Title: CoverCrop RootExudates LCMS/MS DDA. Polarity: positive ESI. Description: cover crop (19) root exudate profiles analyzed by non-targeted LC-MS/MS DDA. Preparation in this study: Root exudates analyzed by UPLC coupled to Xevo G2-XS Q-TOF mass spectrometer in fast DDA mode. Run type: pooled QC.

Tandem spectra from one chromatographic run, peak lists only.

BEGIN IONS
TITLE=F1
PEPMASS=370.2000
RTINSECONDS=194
210.1493 999
114.0911 997
112.0757 336
226.1436 310
182.1520 266
226.1546 177
128.0700 171
114.1008 147
240.1248 141
244.2053 141
END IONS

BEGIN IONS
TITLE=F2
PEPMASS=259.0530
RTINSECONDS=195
214.0597 999
188.0891 487
188.0778 317
242.1762 139
183.0561 122
215.0524 107
104.0507 106
200.0960 106
196.0495 97
172.0934 92
END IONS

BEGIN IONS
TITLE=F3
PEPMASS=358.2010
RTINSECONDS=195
214.1448 999
114.0919 942
125.0960 593
143.1078 592
358.1971 519
100.0765 513
114.0998 335
184.0675 258
216.0978 197
231.1766 157
END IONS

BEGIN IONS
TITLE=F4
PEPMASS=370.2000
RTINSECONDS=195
210.1493 999
114.0915 560
226.1461 466
112.0750 267
240.1233 197
111.0453 177
209.1652 174
244.2034 153
222.1114 145
182.1546 142
END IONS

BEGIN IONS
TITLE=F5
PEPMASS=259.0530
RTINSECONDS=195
188.0942 999
214.0618 881
183.0550 584
214.0731 477
188.0801 373
201.0697 278
200.0965 261
114.0977 256
242.1789 214
219.0795 200
END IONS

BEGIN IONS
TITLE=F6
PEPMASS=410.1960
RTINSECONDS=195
266.1840 999
228.1583 374
237.1208 351
203.0608 315
410.1936 302
283.1596 273
217.1565 260
314.1407 255
392.2375 218
161.1058 209
END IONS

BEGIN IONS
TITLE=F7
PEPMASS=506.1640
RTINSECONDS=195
177.0522 999
133.0506 466
115.0388 423
195.0708 286
177.0628 270
195.0600 243
145.0329 179
115.0450 144
145.0495 133
178.0570 122
END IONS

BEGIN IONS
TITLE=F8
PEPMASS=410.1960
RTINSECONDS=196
203.0487 999
351.1924 907
283.1619 796
365.2055 754
237.1222 666
266.1820 509
266.1920 481
247.0538 421
393.2115 416
392.2115 371
END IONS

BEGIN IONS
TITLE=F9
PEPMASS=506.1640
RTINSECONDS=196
177.0554 999
133.0474 359
145.0279 249
224.0967 226
115.0355 196
400.2431 193
213.1110 183
245.1265 180
197.0837 177
374.0497 173
END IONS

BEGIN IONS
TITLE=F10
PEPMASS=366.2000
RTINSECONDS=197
239.1413 999
282.1422 875
348.2258 811
266.1783 743
253.1537 699
348.1865 682
129.1070 673
165.1006 638
348.2391 614
179.1231 542
END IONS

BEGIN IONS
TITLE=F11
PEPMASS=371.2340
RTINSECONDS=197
210.1491 999
182.1541 147
227.1742 102
140.0733 69
128.0701 60
100.1130 57
209.1661 54
244.1984 53
211.1511 48
354.2396 47
END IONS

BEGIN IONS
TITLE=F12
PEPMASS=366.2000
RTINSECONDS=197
349.1742 999
239.1406 782
253.1606 689
143.0919 623
349.1557 540
135.0499 515
192.0696 494
228.1906 482
120.0848 481
259.1347 473
END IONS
